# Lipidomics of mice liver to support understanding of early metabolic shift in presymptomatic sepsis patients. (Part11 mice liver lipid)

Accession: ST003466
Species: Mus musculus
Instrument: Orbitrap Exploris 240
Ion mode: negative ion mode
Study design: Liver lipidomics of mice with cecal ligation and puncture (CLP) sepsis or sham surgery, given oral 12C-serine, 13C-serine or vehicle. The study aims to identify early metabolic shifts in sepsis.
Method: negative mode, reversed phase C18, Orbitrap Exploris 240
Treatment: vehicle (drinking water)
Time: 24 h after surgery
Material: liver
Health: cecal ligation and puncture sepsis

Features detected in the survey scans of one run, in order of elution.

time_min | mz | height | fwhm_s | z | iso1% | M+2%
9.75 | 1006.537 | 1.1e5 | 14 | 1 | 62 | -
9.75 | 1020.501 | 1.1e5 | 12 | 1 | 67 | -
9.75 | 593.122 | 8.7e4 | 12 | - | - | -
9.76 | 952.513 | 3.6e5 | 12 | - | - | -
9.76 | 990.494 | 1.7e5 | 15 | - | - | -
9.76 | 942.487 | 1.4e5 | 14 | 1 | 68 | -
9.76 | 1004.458 | 9.6e4 | 13 | - | - | -
9.76 | 1042.509 | 8.8e4 | 18 | - | - | -
9.76 | 1036.560 | 8.7e4 | 14 | - | - | -
9.77 | 960.549 | 1.5e5 | 13 | - | - | -
9.77 | 522.195 | 1.3e5 | 9 | - | - | -
9.77 | 914.551 | 1.2e5 | 13 | 1 | 43 | -
9.77 | 893.155 | 1.2e5 | 11 | 1 | 77 | 83
9.77 | 938.473 | 1.1e5 | 13 | 1 | 78 | -
9.77 | 461.116 | 1.1e5 | 8 | - | - | -
9.77 | 1114.507 | 1.1e5 | 15 | - | - | -
9.77 | 996.516 | 1.1e5 | 13 | - | - | -
9.77 | 969.574 | 9.9e4 | 14 | - | - | -
9.77 | 1111.425 | 7.7e4 | 4 | - | - | -
9.77 | 1113.505 | 7.5e4 | 7 | - | - | -
9.78 | 215.868 | 2.6e5 | 17 | - | - | -
9.78 | 239.949 | 2.4e5 | 7 | - | - | -
9.78 | 991.569 | 1.8e5 | 15 | 1 | 42 | -
9.78 | 229.874 | 1.7e5 | 29 | - | - | -
9.78 | 229.921 | 1.5e5 | 19 | - | - | -
9.78 | 239.903 | 1.3e5 | 8 | - | - | -
9.78 | 928.522 | 1.2e5 | 14 | 1 | 35 | -
9.79 | 504.135 | 1.3e5 | 17 | - | - | -
9.79 | 1059.565 | 9.3e4 | 13 | 1 | 63 | -
9.79 | 1182.494 | 7.9e4 | 18 | 1 | 61 | -
9.79 | 1006.464 | 7.7e4 | 15 | - | - | -
9.80 | 1120.523 | 1.3e5 | 18 | - | - | -
9.80 | 1058.554 | 8.0e4 | 18 | - | - | -
9.81 | 898.578 | 3.0e5 | 13 | 1 | 41 | -
9.81 | 1056.472 | 2.2e5 | 16 | - | - | -
9.81 | 820.562 | 7.4e4 | 16 | - | - | -
9.83 | 1037.119 | 1.1e5 | 7 | 1 | 75 | 72
9.83 | 248.960 | 1.0e5 | 119 | - | - | -
9.84 | 1026.162 | 1.3e5 | 8 | 1 | 86 | 49
9.84 | 964.120 | 1.2e5 | 7 | 1 | 86 | 52
9.84 | 961.552 | 9.2e4 | 10 | - | - | -
9.85 | 816.554 | 4.1e5 | 10 | 1 | 53 | 18
9.85 | 492.109 | 1.3e5 | 17 | 1 | 27 | 67
9.85 | 963.119 | 1.2e5 | 8 | - | - | -
9.85 | 308.908 | 1.1e5 | 18 | - | - | -
9.85 | 1071.167 | 9.5e4 | 11 | - | - | -
9.86 | 1073.166 | 1.0e5 | 8 | - | - | -
9.86 | 978.154 | 7.8e4 | 7 | 1 | 68 | -
9.87 | 217.866 | 1.6e5 | 17 | - | - | -
9.87 | 948.594 | 1.1e5 | 8 | 1 | 54 | -
9.87 | 209.834 | 8.8e4 | 13 | - | - | -
9.88 | 721.468 | 1.2e5 | 11 | 1 | 51 | -
9.88 | 274.960 | 8.9e4 | 17 | - | - | -
9.89 | 725.442 | 2.1e5 | 10 | 1 | 43 | 13
9.89 | 775.549 | 1.0e5 | 11 | 1 | 56 | -
9.89 | 1072.167 | 9.7e4 | 9 | - | - | -
9.91 | 724.309 | 2.2e5 | 9 | 1 | 39 | 104
9.91 | 261.892 | 1.5e5 | 15 | - | - | -
9.91 | 255.822 | 1.2e5 | 13 | - | - | -
9.91 | 212.911 | 1.1e5 | 14 | - | - | -
9.91 | 728.304 | 8.4e4 | 9 | 1 | 38 | -
9.93 | 734.338 | 9.3e4 | 11 | 1 | 54 | 70
9.94 | 502.859 | 1.1e5 | 15 | - | - | -
9.95 | 242.943 | 3.8e5 | 15 | - | - | -
9.95 | 440.889 | 2.3e5 | 14 | 1 | 12 | -
9.95 | 288.936 | 2.3e5 | 16 | 1 | 15 | -
9.95 | 570.846 | 1.3e5 | 11 | - | - | -
9.95 | 321.904 | 7.5e4 | 16 | - | - | -
9.96 | 378.918 | 1.4e5 | 13 | - | - | -
9.96 | 508.876 | 1.3e5 | 13 | - | - | -
9.96 | 248.900 | 1.1e5 | 15 | - | - | -
9.96 | 638.834 | 7.8e4 | 11 | - | - | -
9.96 | 226.966 | 7.6e4 | 14 | - | - | -
9.97 | 310.931 | 1.8e5 | 13 | - | - | -
9.97 | 257.819 | 1.2e5 | 13 | - | - | -
9.97 | 434.872 | 1.1e5 | 15 | - | - | -
9.97 | 576.863 | 7.6e4 | 12 | - | - | -
9.98 | 207.837 | 2.5e5 | 17 | - | - | -
9.98 | 372.901 | 1.9e5 | 15 | - | - | -
9.99 | 294.885 | 1.2e5 | 13 | - | - | -
10.00 | 1021.183 | 7.7e4 | 8 | - | - | -
10.01 | 221.842 | 4.0e5 | 15 | - | - | -
10.01 | 205.840 | 2.6e5 | 17 | - | - | -
10.01 | 263.889 | 1.3e5 | 14 | - | - | -
10.01 | 352.853 | 1.2e5 | 5 | - | - | -
10.01 | 313.968 | 8.8e4 | 22 | - | - | -
10.01 | 303.939 | 7.8e4 | 13 | - | - | -
10.01 | 221.889 | 7.4e4 | 10 | - | - | -
10.03 | 204.974 | 2.5e5 | 36 | - | - | -
10.03 | 313.054 | 9.3e4 | 24 | - | - | -
10.03 | 495.244 | 7.7e4 | 9 | - | - | -
10.04 | 254.957 | 1.5e5 | 19 | - | - | -
10.04 | 543.224 | 7.4e4 | 11 | - | - | -
10.05 | 341.049 | 4.7e5 | 19 | - | - | -
10.05 | 1098.531 | 9.7e4 | 17 | - | - | -
10.05 | 348.984 | 7.5e4 | 12 | - | - | -
10.06 | 1034.554 | 2.2e5 | 16 | - | - | -
10.06 | 777.612 | 1.2e5 | 11 | - | - | -
10.06 | 896.496 | 8.2e4 | 7 | - | - | -
10.07 | 607.328 | 2.3e5 | 36 | - | - | -
10.07 | 271.007 | 2.1e5 | 38 | - | - | -
10.07 | 992.566 | 1.9e5 | 15 | 1 | 54 | -
10.07 | 984.206 | 1.3e5 | 10 | 1 | 66 | 53
10.07 | 1086.497 | 1.2e5 | 19 | 1 | 77 | -
10.07 | 1128.539 | 9.6e4 | 10 | - | - | -
10.07 | 203.074 | 8.4e4 | 15 | - | - | -
10.08 | 888.550 | 4.8e5 | 16 | 1 | 48 | -
10.08 | 914.552 | 4.2e5 | 14 | - | - | -
10.08 | 1096.525 | 4.0e5 | 16 | - | - | -
10.08 | 1158.495 | 2.3e5 | 16 | - | - | -
10.08 | 830.508 | 2.3e5 | 12 | - | - | -
10.08 | 982.539 | 2.2e5 | 14 | - | - | -
10.08 | 203.087 | 2.1e5 | 14 | - | - | -
10.08 | 966.505 | 1.6e5 | 15 | - | - | -
10.08 | 1044.509 | 1.5e5 | 14 | 1 | 98 | -
10.08 | 743.139 | 1.4e5 | 10 | 1 | 69 | -
10.08 | 1226.482 | 1.3e5 | 19 | - | - | -
10.08 | 834.526 | 1.2e5 | 7 | 1 | 49 | -
10.08 | 596.101 | 1.1e5 | 8 | - | - | -
10.08 | 983.207 | 1.1e5 | 9 | - | - | -
10.08 | 843.567 | 8.2e4 | 12 | - | - | -
10.09 | 883.556 | 3.3e5 | 12 | 1 | 38 | -
10.09 | 1019.512 | 1.6e5 | 6 | - | - | -
10.09 | 1012.559 | 1.5e5 | 13 | 1 | 73 | 54
10.09 | 1112.497 | 1.3e5 | 16 | - | - | -
10.09 | 977.535 | 1.3e5 | 15 | - | - | -
10.09 | 1074.529 | 9.1e4 | 14 | - | - | -
10.10 | 608.526 | 2.0e5 | 9 | 1 | 45 | -
10.10 | 972.521 | 1.3e5 | 16 | 1 | 91 | -
10.10 | 222.985 | 7.8e4 | 26 | - | - | -
10.10 | 902.519 | 7.6e4 | 12 | - | - | -
10.11 | 848.584 | 2.3e5 | 14 | 1 | 38 | -
10.11 | 491.359 | 2.0e5 | 16 | - | - | -
10.11 | 946.574 | 1.6e5 | 11 | - | - | -
10.11 | 555.384 | 1.4e5 | 8 | 1 | 53 | -
10.11 | 1159.499 | 1.3e5 | 18 | - | - | -
10.11 | 565.281 | 1.0e5 | 37 | - | - | -
10.11 | 608.331 | 8.9e4 | 34 | - | - | -
10.11 | 1079.187 | 8.7e4 | 13 | - | - | -
10.11 | 211.949 | 8.3e4 | 13 | - | - | -
10.11 | 1102.477 | 7.8e4 | 16 | - | - | -
10.12 | 1035.562 | 2.0e5 | 14 | 1 | 48 | -
10.12 | 595.100 | 1.4e5 | 9 | - | - | -
10.12 | 952.521 | 1.3e5 | 14 | - | - | -
10.12 | 1046.517 | 1.1e5 | 12 | - | - | -
10.12 | 1011.200 | 9.0e4 | 8 | - | - | -
10.13 | 1090.507 | 3.7e5 | 14 | 1 | 46 | 27
10.13 | 964.571 | 2.1e5 | 12 | - | - | -
10.13 | 890.550 | 2.0e5 | 16 | 1 | 45 | -
10.13 | 978.525 | 1.6e5 | 12 | - | - | -
10.13 | 980.519 | 1.4e5 | 10 | 1 | 36 | -
10.13 | 208.977 | 1.3e5 | 20 | - | - | -
10.13 | 201.071 | 1.2e5 | 14 | - | - | -
10.13 | 921.151 | 9.2e4 | 9 | 1 | 82 | 105
10.13 | 522.195 | 8.8e4 | 15 | - | - | -
10.13 | 597.099 | 7.9e4 | 6 | - | - | -
10.14 | 803.105 | 3.6e5 | 10 | 1 | 76 | 63
10.14 | 915.560 | 3.0e5 | 13 | 1 | 39 | -
10.14 | 1021.516 | 1.7e5 | 10 | 1 | 56 | -
10.14 | 983.547 | 1.4e5 | 17 | - | - | -
10.14 | 1089.505 | 1.2e5 | 13 | - | - | -
10.14 | 967.510 | 1.1e5 | 15 | - | - | -
10.14 | 1007.163 | 9.9e4 | 12 | 1 | 101 | 86
10.14 | 1080.189 | 9.4e4 | 9 | 1 | 94 | -
10.14 | 207.651 | 7.8e4 | 11 | - | - | -
10.14 | 1160.502 | 7.4e4 | 18 | - | - | -
10.16 | 944.570 | 3.5e5 | 13 | 1 | 67 | -
10.16 | 950.524 | 2.8e5 | 16 | 1 | 62 | -
10.16 | 770.568 | 1.6e5 | 10 | - | - | -
10.16 | 968.572 | 1.6e5 | 14 | - | - | -
10.17 | 1060.554 | 1.2e5 | 14 | - | - | -
10.17 | 203.082 | 1.2e5 | 13 | - | - | -
10.17 | 965.573 | 1.0e5 | 13 | - | - | -
10.17 | 976.522 | 9.5e4 | 14 | - | - | -
10.17 | 347.020 | 8.1e4 | 26 | - | - | -
10.17 | 1012.201 | 8.0e4 | 10 | 1 | 86 | -
10.17 | 1032.556 | 7.4e4 | 12 | - | - | -
10.18 | 847.581 | 4.1e5 | 14 | - | - | -
10.18 | 823.564 | 2.1e5 | 14 | - | - | -
10.18 | 979.526 | 9.3e4 | 13 | - | - | -
10.18 | 1080.545 | 8.5e4 | 11 | - | - | -
10.18 | 1227.486 | 8.0e4 | 13 | - | - | -
10.18 | 975.523 | 7.9e4 | 14 | - | - | -
10.18 | 257.955 | 7.8e4 | 30 | - | - | -
10.18 | 1035.494 | 7.8e4 | 17 | 1 | 65 | -
10.18 | 905.534 | 7.4e4 | 16 | - | - | -
10.19 | 207.976 | 3.2e5 | 24 | - | - | -
10.19 | 834.602 | 2.3e5 | 12 | - | - | -
10.19 | 1017.523 | 1.1e5 | 15 | - | - | -
10.19 | 222.028 | 9.5e4 | 20 | - | - | -
10.20 | 801.474 | 4.3e5 | 11 | 1 | 45 | 14
10.20 | 846.482 | 9.6e4 | 14 | 1 | 47 | -
10.20 | 1024.525 | 7.9e4 | 17 | - | - | -
10.21 | 1097.529 | 2.2e5 | 18 | - | - | -
10.21 | 1018.510 | 2.0e5 | 17 | - | - | -
10.21 | 956.536 | 2.0e5 | 15 | 1 | 62 | 46
10.21 | 1164.512 | 1.4e5 | 18 | 1 | 63 | -
10.21 | 1034.489 | 1.3e5 | 17 | - | - | -
10.21 | 730.515 | 1.2e5 | 11 | - | - | -
10.21 | 1020.509 | 9.7e4 | 17 | - | - | -
10.21 | 1113.506 | 8.6e4 | 18 | 1 | 57 | -
10.22 | 953.122 | 1.2e5 | 10 | 1 | 96 | 82
10.22 | 1050.525 | 1.1e5 | 11 | 1 | 55 | -
10.22 | 858.612 | 9.4e4 | 14 | - | - | -
10.23 | 810.369 | 2.2e5 | 5 | 1 | 43 | 59
10.23 | 225.897 | 1.8e5 | 3 | - | - | -
10.23 | 924.594 | 9.3e4 | 11 | - | - | -
10.23 | 239.903 | 8.9e4 | 19 | - | - | -
10.25 | 857.610 | 3.3e5 | 12 | - | - | -
10.25 | 751.458 | 3.2e5 | 18 | 1 | 49 | 15
10.25 | 729.512 | 2.7e5 | 10 | - | - | -
10.25 | 797.500 | 1.6e5 | 11 | 1 | 52 | -
10.25 | 784.511 | 1.1e5 | 12 | 1 | 46 | -
10.25 | 845.481 | 7.4e4 | 10 | - | - | -
10.27 | 679.496 | 2.6e5 | 9 | 1 | 34 | -
10.27 | 747.483 | 2.0e5 | 7 | 1 | 39 | -
10.27 | 434.872 | 1.2e5 | 16 | - | - | -
10.27 | 248.960 | 1.0e5 | 12 | - | - | -
10.27 | 795.465 | 7.7e4 | 10 | - | - | -
10.28 | 638.834 | 7.4e4 | 11 | - | - | -
10.29 | 800.341 | 1.4e5 | 9 | 1 | 56 | 99
10.30 | 440.889 | 2.1e5 | 12 | - | - | -
10.30 | 378.918 | 1.3e5 | 11 | - | - | -
10.30 | 502.859 | 1.2e5 | 9 | - | - | -
10.30 | 508.876 | 1.1e5 | 11 | - | - | -
10.31 | 242.943 | 3.7e5 | 12 | - | - | -
10.31 | 372.901 | 1.6e5 | 14 | - | - | -
10.32 | 576.863 | 7.9e4 | 11 | - | - | -
10.33 | 310.931 | 1.8e5 | 11 | - | - | -
10.33 | 248.900 | 1.2e5 | 12 | - | - | -
10.33 | 570.846 | 1.1e5 | 11 | - | - | -
10.33 | 257.819 | 1.1e5 | 9 | - | - | -
10.33 | 294.885 | 1.1e5 | 11 | - | - | -
10.33 | 226.966 | 7.7e4 | 12 | - | - | -
10.33 | 321.904 | 7.4e4 | 13 | - | - | -
10.34 | 219.845 | 4.1e5 | 12 | - | - | -
10.34 | 255.822 | 1.2e5 | 7 | - | - | -
10.34 | 261.892 | 1.1e5 | 11 | - | - | -
10.34 | 274.960 | 8.1e4 | 12 | - | - | -
10.35 | 221.842 | 2.7e5 | 12 | - | - | -
10.35 | 917.185 | 2.3e5 | 7 | 1 | 75 | 63
10.35 | 215.868 | 1.8e5 | 9 | - | - | -
10.35 | 205.840 | 1.6e5 | 12 | - | - | -
10.35 | 217.866 | 1.0e5 | 11 | - | - | -
10.35 | 231.918 | 8.6e4 | 12 | - | - | -
10.36 | 207.837 | 1.8e5 | 8 | - | - | -
10.36 | 502.138 | 1.4e5 | 12 | - | - | -
10.36 | 229.921 | 9.9e4 | 10 | - | - | -
10.36 | 753.326 | 9.3e4 | 13 | 1 | 74 | -
10.36 | 978.156 | 8.1e4 | 7 | - | - | -
10.36 | 494.106 | 7.8e4 | 11 | - | - | -
10.37 | 903.152 | 1.3e5 | 8 | 1 | 84 | -
10.37 | 504.135 | 9.7e4 | 13 | - | - | -
10.37 | 492.109 | 9.5e4 | 12 | - | - | -
10.37 | 308.908 | 9.3e4 | 12 | - | - | -
10.37 | 977.156 | 7.5e4 | 8 | - | - | -
10.39 | 789.612 | 1.4e5 | 9 | - | - | -
10.39 | 1088.126 | 1.0e5 | 6 | - | - | -
10.40 | 827.495 | 1.7e5 | 15 | 1 | 39 | -
10.40 | 1230.416 | 7.9e4 | 3 | - | - | -
10.41 | 892.606 | 1.7e5 | 12 | - | - | -
10.41 | 1101.463 | 8.4e4 | 5 | - | - | -
10.42 | 1087.128 | 2.1e5 | 9 | - | - | -
10.42 | 1086.129 | 1.9e5 | 8 | - | - | -
10.42 | 421.226 | 1.7e5 | 18 | - | - | -
10.42 | 978.496 | 1.6e5 | 11 | - | - | -
10.42 | 949.510 | 1.5e5 | 14 | - | - | -
10.42 | 1028.462 | 8.7e4 | 11 | - | - | -
10.42 | 1089.125 | 7.5e4 | 5 | - | - | -
10.43 | 954.458 | 2.4e5 | 16 | 1 | 67 | -
10.43 | 727.107 | 1.2e5 | 9 | 1 | 63 | -
10.43 | 968.191 | 9.6e4 | 6 | - | - | -
10.43 | 986.472 | 8.0e4 | 5 | - | - | -
10.44 | 817.157 | 3.5e5 | 8 | 1 | 70 | 62
10.44 | 909.207 | 2.2e5 | 8 | 1 | 48 | -
10.44 | 908.208 | 2.0e5 | 8 | - | - | -
10.44 | 965.196 | 1.8e5 | 9 | - | - | -
10.44 | 1022.447 | 1.7e5 | 10 | - | - | -
10.44 | 982.463 | 1.1e5 | 13 | - | - | -
10.44 | 997.504 | 1.0e5 | 15 | - | - | -
10.44 | 866.463 | 9.1e4 | 4 | - | - | -
10.44 | 894.485 | 8.6e4 | 6 | - | - | -
10.44 | 922.462 | 8.1e4 | 6 | - | - | -
10.44 | 909.472 | 7.8e4 | 8 | - | - | -
10.45 | 1026.448 | 5.0e5 | 14 | - | - | -
10.45 | 249.978 | 3.6e5 | 4 | - | - | -
10.45 | 953.471 | 2.9e5 | 3 | - | - | -
10.45 | 912.468 | 2.8e5 | 7 | - | - | -
10.45 | 752.323 | 2.6e5 | 14 | - | - | -
10.45 | 750.325 | 2.5e5 | 14 | - | - | -
10.45 | 957.465 | 2.4e5 | 5 | - | - | -
10.45 | 907.207 | 2.1e5 | 9 | - | - | -
10.45 | 1025.447 | 2.1e5 | 12 | - | - | -
10.45 | 1174.150 | 1.6e5 | 8 | - | - | -
10.45 | 919.495 | 1.6e5 | 14 | - | - | -
10.45 | 1176.151 | 1.5e5 | 10 | 1 | 73 | -
10.45 | 893.610 | 1.5e5 | 10 | - | - | -
10.45 | 1085.128 | 1.5e5 | 12 | - | - | -
10.45 | 840.470 | 8.0e4 | 6 | - | - | -
10.45 | 1021.457 | 7.8e4 | 5 | - | - | -
10.45 | 1224.401 | 7.7e4 | 8 | - | - | -
10.46 | 850.501 | 4.7e5 | 12 | - | - | -
10.46 | 1051.249 | 4.1e5 | 12 | - | - | -
10.46 | 970.501 | 2.8e5 | 16 | - | - | -
10.46 | 911.465 | 2.2e5 | 12 | - | - | -
10.46 | 942.566 | 1.2e5 | 6 | - | - | -
10.46 | 461.116 | 9.6e4 | 8 | - | - | -
10.47 | 886.484 | 4.2e5 | 15 | - | - | -
10.47 | 900.521 | 3.1e5 | 12 | 1 | 75 | -
10.47 | 1094.442 | 2.6e5 | 16 | - | - | -
10.47 | 967.193 | 1.7e5 | 9 | - | - | -
10.47 | 948.456 | 1.6e5 | 14 | - | - | -
10.47 | 915.473 | 1.3e5 | 10 | - | - | -
10.47 | 1153.130 | 9.3e4 | 14 | - | - | -
10.48 | 203.087 | 4.5e5 | 10 | - | - | -
10.48 | 201.071 | 2.6e5 | 10 | - | - | -
10.48 | 918.486 | 2.4e5 | 14 | - | - | -
10.48 | 904.520 | 2.3e5 | 14 | - | - | -
10.48 | 1166.120 | 2.3e5 | 15 | - | - | -
10.48 | 203.074 | 2.0e5 | 10 | - | - | -
10.48 | 1175.153 | 1.6e5 | 10 | - | - | -
10.48 | 1010.477 | 1.6e5 | 11 | 1 | 66 | -
10.48 | 748.134 | 1.3e5 | 6 | - | - | -
10.48 | 889.469 | 1.0e5 | 8 | - | - | -
10.48 | 1038.424 | 9.9e4 | 17 | - | - | -
10.48 | 1016.427 | 9.8e4 | 12 | - | - | -
10.48 | 1058.474 | 7.9e4 | 11 | - | - | -
10.48 | 1230.418 | 7.6e4 | 11 | - | - | -
10.49 | 928.513 | 4.7e5 | 13 | 1 | 51 | 20
10.49 | 880.520 | 4.2e5 | 14 | 1 | 63 | 41
10.49 | 1033.474 | 2.8e5 | 16 | - | - | -
10.49 | 892.484 | 2.4e5 | 14 | 1 | 46 | -
10.49 | 1027.455 | 2.4e5 | 15 | - | - | -
10.49 | 829.534 | 2.4e5 | 13 | 1 | 49 | -
10.49 | 1110.107 | 2.4e5 | 14 | - | - | -
10.49 | 1022.216 | 1.8e5 | 10 | - | - | -
10.49 | 960.473 | 1.0e5 | 15 | - | - | -
10.49 | 968.503 | 1.0e5 | 14 | - | - | -
10.49 | 983.463 | 8.0e4 | 10 | - | - | -
10.50 | 241.056 | 4.2e5 | 9 | - | - | -
10.50 | 851.511 | 4.0e5 | 14 | 1 | 51 | -
10.50 | 225.025 | 3.4e5 | 8 | - | - | -
10.50 | 1140.229 | 1.3e5 | 14 | - | - | -
10.50 | 866.463 | 1.0e5 | 6 | - | - | -
10.50 | 265.148 | 8.7e4 | 14 | - | - | -
10.52 | 766.612 | 4.4e5 | 10 | - | - | -
10.52 | 766.630 | 4.3e5 | 12 | 1 | 48 | -
10.52 | 1033.246 | 2.2e5 | 8 | - | - | -
10.52 | 996.501 | 1.6e5 | 16 | - | - | -
10.52 | 981.466 | 1.5e5 | 17 | - | - | -
10.52 | 1050.251 | 1.3e5 | 9 | - | - | -
10.52 | 227.495 | 1.2e5 | 12 | - | - | -
10.52 | 888.467 | 1.0e5 | 15 | - | - | -
10.52 | 902.460 | 9.8e4 | 12 | - | - | -
10.52 | 949.458 | 9.8e4 | 9 | - | - | -
10.52 | 916.468 | 9.4e4 | 13 | - | - | -
10.52 | 277.184 | 9.3e4 | 14 | - | - | -
10.52 | 1155.134 | 8.3e4 | 6 | - | - | -
10.52 | 223.036 | 8.2e4 | 5 | - | - | -
10.53 | 1052.251 | 4.7e5 | 11 | 1 | 94 | 58
10.53 | 1032.471 | 4.1e5 | 16 | - | - | -
10.53 | 224.027 | 3.9e5 | 9 | - | - | -
10.53 | 887.486 | 2.3e5 | 15 | - | - | -
10.53 | 971.507 | 1.9e5 | 14 | - | - | -
10.53 | 913.481 | 1.7e5 | 14 | - | - | -
10.53 | 908.466 | 1.6e5 | 15 | - | - | -
10.53 | 1048.444 | 1.4e5 | 15 | 1 | 57 | -
10.53 | 950.509 | 1.2e5 | 9 | - | - | -
10.53 | 299.044 | 1.1e5 | 10 | - | - | -
10.54 | 948.507 | 2.2e5 | 14 | - | - | -
10.54 | 970.438 | 1.8e5 | 16 | 1 | 61 | 28
10.54 | 914.473 | 1.7e5 | 14 | - | - | -
10.54 | 1167.120 | 1.5e5 | 15 | 1 | 114 | 64
10.54 | 1152.129 | 9.6e4 | 9 | - | - | -
10.54 | 753.326 | 8.6e4 | 8 | - | - | -
10.54 | 760.354 | 8.1e4 | 11 | - | - | -
10.55 | 1021.218 | 3.9e5 | 12 | - | - | -
10.55 | 986.473 | 1.1e5 | 9 | - | - | -
10.55 | 835.581 | 8.7e4 | 5 | - | - | -
10.55 | 1039.231 | 7.9e4 | 4 | - | - | -
10.56 | 1164.122 | 1.8e5 | 16 | 1 | 103 | -
10.56 | 343.994 | 1.6e5 | 20 | - | - | -
10.56 | 595.101 | 1.5e5 | 7 | - | - | -
10.56 | 1177.151 | 1.0e5 | 6 | - | - | -
10.56 | 1023.449 | 9.1e4 | 7 | 1 | 92 | -
10.56 | 1068.221 | 8.1e4 | 5 | - | - | -
10.56 | 958.471 | 7.7e4 | 7 | - | - | -
10.57 | 1162.429 | 1.8e5 | 16 | 1 | 61 | -
10.57 | 980.457 | 1.7e5 | 16 | - | - | -
10.57 | 1100.459 | 1.7e5 | 18 | 1 | 61 | -
10.57 | 1069.219 | 1.4e5 | 16 | 1 | 65 | 64
10.57 | 1116.431 | 8.9e4 | 8 | - | - | -
10.57 | 1129.169 | 8.5e4 | 5 | - | - | -
10.57 | 1141.228 | 7.5e4 | 7 | - | - | -
10.58 | 1145.199 | 2.9e5 | 13 | 1 | 86 | 79
10.58 | 1101.212 | 2.4e5 | 16 | 1 | 56 | -
10.58 | 1095.443 | 1.5e5 | 15 | - | - | -
10.58 | 1025.171 | 1.1e5 | 7 | - | - | -
10.58 | 909.471 | 9.3e4 | 6 | - | - | -
10.58 | 1038.489 | 8.5e4 | 5 | - | - | -
